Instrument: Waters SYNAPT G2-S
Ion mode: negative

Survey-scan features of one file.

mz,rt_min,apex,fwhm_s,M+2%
336.908,11.78,2.7e2,9,-
301.159,11.79,2.7e2,7,-
168.989,11.81,4.0e2,35,-
197.950,11.81,3.3e2,6,-
367.215,11.83,7.9e2,10,-
151.012,11.85,4.6e2,61,-
573.337,11.85,2.9e2,4,-
200.985,11.85,2.6e2,10,-
258.990,11.86,4.1e2,10,-
379.156,11.93,1.5e3,22,-
183.012,11.94,5.3e2,18,-
417.182,11.94,4.7e2,14,-
395.132,11.96,4.5e2,13,-
356.161,11.96,3.6e2,11,-
313.176,11.99,6.1e2,14,-
258.992,11.99,5.0e2,7,-
405.193,12.01,4.2e2,10,-
193.087,12.01,2.8e2,9,-
411.242,12.03,4.6e2,12,-
323.168,12.03,2.9e2,14,-
307.195,12.06,1.7e3,12,-
200.991,12.06,4.7e2,6,-
306.923,12.08,3.1e2,10,-
349.000,12.14,4.2e2,6,-
187.097,12.14,3.3e2,9,-
130.041,12.16,4.9e2,42,-
131.036,12.18,5.3e2,27,-
455.269,12.18,3.4e2,11,-
353.145,12.18,2.9e2,15,-
106.040,12.23,3.9e2,41,-
147.068,12.23,3.8e2,15,-
248.960,12.23,3.3e2,48,-
189.039,12.25,6.4e2,80,-
681.524,12.29,2.6e2,11,-
381.231,12.31,3.4e3,10,9
353.200,12.31,4.6e2,18,-
205.013,12.33,3.4e2,23,-
335.023,12.38,2.6e2,21,-
423.983,12.41,3.7e2,14,-
425.363,12.43,8.3e2,5,-
200.986,12.43,4.0e2,7,-
333.008,12.43,3.1e2,14,-
431.199,12.47,3.4e2,19,-
409.145,12.47,3.2e2,10,-
440.950,12.47,3.0e2,15,-
551.040,12.47,2.9e2,6,-
167.008,12.49,3.3e2,6,-
393.171,12.51,7.8e2,28,-
158.046,12.51,2.8e2,10,-
351.220,12.53,7.2e2,12,-
425.256,12.54,1.3e3,13,-
149.994,12.54,2.7e2,9,-
465.303,12.58,3.5e2,12,-
321.210,12.63,2.4e3,13,-
525.034,12.63,2.7e2,27,-
178.050,12.66,3.6e2,8,-
200.984,12.66,2.9e2,8,-
391.223,12.71,2.7e2,22,-
356.160,12.73,3.8e2,9,-
469.285,12.74,5.3e2,18,-
481.426,12.74,3.7e2,7,-
172.062,12.78,2.5e2,12,-
228.010,12.79,2.7e2,10,-
349.205,12.81,4.8e2,15,-
337.038,12.84,6.0e2,32,-
322.893,12.84,3.7e2,25,-
395.250,12.86,3.2e2,10,-
312.172,12.87,2.9e2,9,-
395.245,12.89,3.1e2,7,-
439.380,12.91,5.4e2,5,-
513.311,12.91,3.3e2,14,-
106.041,12.93,5.8e2,6,-
336.906,12.96,3.5e2,13,-
323.043,13.02,3.4e2,8,-
362.238,13.04,4.4e2,12,-
157.051,13.06,3.5e2,5,-
454.954,13.06,3.5e2,8,-
530.071,13.06,2.6e2,10,-
264.934,13.07,2.6e2,5,-
337.205,13.13,3.8e2,16,-
365.236,13.14,4.3e2,14,-
407.187,13.26,2.9e2,10,-
135.970,13.29,4.9e2,11,-
266.150,13.29,4.3e2,10,-
567.021,13.29,3.3e2,6,-
279.164,13.29,2.8e2,7,-
146.966,13.29,2.6e2,6,-
383.080,13.31,5.2e3,4,-
335.022,13.31,4.7e3,3,-
349.002,13.31,4.6e3,4,-
454.951,13.31,4.5e3,4,-
438.979,13.31,4.4e3,4,-
165.999,13.31,4.2e3,5,-
336.030,13.31,4.1e3,3,-
215.991,13.31,4.1e3,4,-
206.985,13.31,3.7e3,4,-
268.037,13.31,3.6e3,4,-
416.995,13.31,3.4e3,4,-
121.029,13.31,2.5e3,4,-
167.007,13.31,2.3e3,3,-
470.946,13.31,2.1e3,4,-
364.996,13.31,2.0e3,5,-
352.024,13.31,1.6e3,3,-
258.991,13.31,1.6e3,4,-
183.002,13.31,1.6e3,4,-
181.994,13.31,1.4e3,3,-
221.973,13.31,1.4e3,3,-
241.086,13.31,1.3e3,4,-
176.012,13.31,1.2e3,3,-
450.940,13.31,1.0e3,7,-
116.928,13.31,9.7e2,10,-
432.043,13.31,9.1e2,3,-
525.033,13.31,8.5e2,5,-
215.502,13.31,7.2e2,3,-
214.983,13.31,5.9e2,4,-
368.018,13.31,5.2e2,3,-
470.971,13.31,4.6e2,4,-
231.518,13.31,4.0e2,6,-
144.044,13.31,3.6e2,4,-
230.996,13.31,3.3e2,6,-
322.893,13.33,3.9e3,3,-
336.909,13.33,3.6e3,3,-
454.973,13.33,3.3e3,3,-
485.018,13.33,1.3e3,3,-
204.029,13.33,1.1e3,3,-
139.040,13.33,1.0e3,3,-
283.986,13.33,1.0e3,3,-
224.001,13.33,9.5e2,6,-
551.047,13.33,9.3e2,7,-
599.321,13.33,6.7e2,8,-
218.013,13.33,6.6e2,7,-
289.973,13.33,6.3e2,8,-
149.994,13.33,5.2e2,5,-
328.903,13.33,4.9e2,7,-
388.922,13.33,3.9e2,5,-
280.973,13.33,3.1e2,7,-
571.289,13.34,4.6e2,7,-
190.928,13.39,5.3e2,7,-
301.157,13.39,2.7e2,14,-
130.966,13.41,4.2e3,10,-
146.960,13.41,1.6e3,9,-
955.453,13.42,8.6e2,9,-
500.222,13.42,5.1e2,7,-
212.983,13.42,4.2e2,9,-
438.948,13.42,3.9e2,9,-
164.926,13.46,5.6e2,11,-
525.034,13.46,5.3e2,8,-
310.869,13.47,4.7e2,11,-
529.064,13.49,3.6e3,8,7
116.928,13.49,7.5e2,10,-
224.002,13.49,3.3e2,8,-
248.899,13.51,5.5e2,14,-
258.991,13.51,4.3e2,9,-
136.922,13.51,3.9e2,7,-
170.883,13.51,2.9e2,10,-
438.956,13.51,2.5e2,10,-
321.042,13.53,2.8e3,8,-
204.980,13.53,7.7e2,8,-
320.034,13.53,5.9e2,8,-
337.038,13.53,2.6e2,9,-
411.977,13.54,1.3e3,19,-
422.981,13.54,1.1e3,7,-
218.996,13.54,8.5e2,9,-
401.001,13.54,7.3e2,8,-
160.017,13.54,4.5e2,8,-
205.979,13.54,4.2e2,6,-
353.034,13.54,3.8e2,8,-
551.047,13.54,3.8e2,12,-
215.001,13.54,3.5e2,7,-
955.442,13.54,2.7e2,5,-
199.006,13.54,2.6e2,10,-
160.841,13.57,1.1e3,5,-
162.838,13.57,8.7e2,6,-
296.617,13.57,7.4e2,7,-
173.997,13.57,3.3e2,6,-
306.921,13.57,2.6e2,10,-
186.855,13.59,6.7e2,8,-
200.994,13.59,6.4e2,8,-
210.894,13.59,5.1e2,5,-
207.994,13.59,4.7e2,10,-
208.897,13.59,3.6e2,8,-
188.855,13.59,3.6e2,10,-
187.942,13.59,2.8e2,7,-
180.923,13.61,6.9e2,17,-
240.910,13.62,3.9e2,18,-
320.885,13.64,1.3e3,9,-
228.979,13.64,9.9e2,19,-
276.896,13.64,4.1e2,6,-
463.939,13.64,2.6e2,18,-
326.842,13.66,7.2e2,18,-
182.921,13.66,6.4e2,10,-
166.910,13.66,3.8e2,10,-
190.928,13.67,1.8e3,13,-
194.905,13.67,7.7e2,15,-
228.955,13.67,3.3e2,13,-
294.830,13.67,2.8e2,9,-
296.845,13.67,2.7e2,11,-
146.938,13.69,1.2e3,15,-
336.858,13.69,9.7e2,12,-
340.835,13.69,7.4e2,9,-
307.856,13.69,4.8e2,17,-
282.852,13.69,4.3e2,13,-
184.965,13.69,2.9e2,15,-
408.823,13.69,2.6e2,10,-
150.915,13.71,7.4e2,10,-
278.852,13.71,3.7e2,11,-
272.824,13.71,2.8e2,11,-
264.872,13.73,6.6e2,16,-
346.790,13.73,4.2e2,16,-
562.691,13.73,3.7e2,11,-
234.912,13.73,3.6e2,26,-
218.868,13.73,2.8e2,11,-
340.820,13.73,2.7e2,14,-
342.815,13.75,1.7e3,14,26
348.772,13.75,8.5e2,16,-
102.948,13.75,8.3e2,13,-
416.759,13.75,6.7e2,20,-
230.977,13.75,5.1e2,23,-
262.858,13.75,3.6e2,18,-
254.836,13.75,3.0e2,7,-
298.824,13.77,8.5e2,18,-
234.913,13.77,4.3e2,12,-
150.899,13.77,4.3e2,16,-
332.859,13.77,2.8e2,16,-
631.183,13.79,3.9e2,9,-
235.927,13.79,3.0e2,16,-
400.733,13.81,5.9e2,19,-
313.813,13.81,3.1e2,6,-
101.940,13.81,2.8e2,30,-
304.783,13.81,2.8e2,13,-
196.884,13.82,2.9e3,20,-
250.845,13.82,7.3e2,27,-
406.742,13.82,2.8e2,26,-
168.890,13.84,2.5e3,27,-
393.767,13.84,3.1e2,16,-
384.762,13.86,4.7e2,25,-
154.891,13.86,4.3e2,19,-
286.803,13.86,3.4e2,32,-
270.829,13.87,2.9e3,33,-
332.799,13.87,7.0e2,16,-
338.815,13.87,3.4e2,12,-
243.844,13.87,2.8e2,12,-
520.680,13.87,2.7e2,7,-
304.780,13.87,2.7e2,10,-
482.729,13.87,2.6e2,9,-
145.930,13.89,5.4e2,29,-
248.847,13.91,3.4e3,33,-
282.855,13.91,2.7e2,11,-
422.717,13.94,3.2e2,10,-
241.883,13.95,8.6e2,25,-
167.882,13.95,3.5e2,39,-
154.895,13.95,2.9e2,6,-
245.859,13.97,6.0e2,13,-
170.890,13.97,5.9e2,7,-
406.749,13.97,3.0e2,13,-
345.806,13.99,6.1e2,12,-
450.790,13.99,2.8e2,4,-
272.827,14.01,7.9e2,18,-
245.844,14.01,3.8e2,41,-
252.843,14.02,2.7e2,25,-
390.778,14.04,4.3e2,19,-
249.835,14.04,4.1e2,16,-
246.852,14.04,2.8e2,30,-
346.815,14.07,2.4e3,38,22
153.903,14.07,4.0e2,6,-
365.809,14.09,2.7e2,16,-
368.797,14.12,1.2e3,37,-
287.832,14.17,6.1e2,44,-
488.747,14.19,3.8e2,22,-
348.818,14.21,3.9e2,9,-
332.836,14.22,3.7e2,11,-
374.807,14.22,3.0e2,10,-
249.836,14.26,7.2e2,14,-
466.764,14.27,4.3e2,37,-
406.748,14.27,2.7e2,9,-
345.808,14.30,9.2e2,37,-
358.840,14.30,2.7e2,6,-
456.809,14.37,4.6e2,21,-
472.777,14.39,3.6e2,5,-
347.808,14.39,3.2e2,4,-
197.893,14.41,5.1e2,11,-
487.736,14.44,2.6e2,12,-
272.828,14.57,3.6e2,16,-
456.803,14.62,3.5e2,17,-
332.845,14.69,2.8e2,9,-
218.886,14.77,2.8e2,9,-
332.800,14.79,2.8e2,17,-
390.780,14.89,2.8e2,16,-
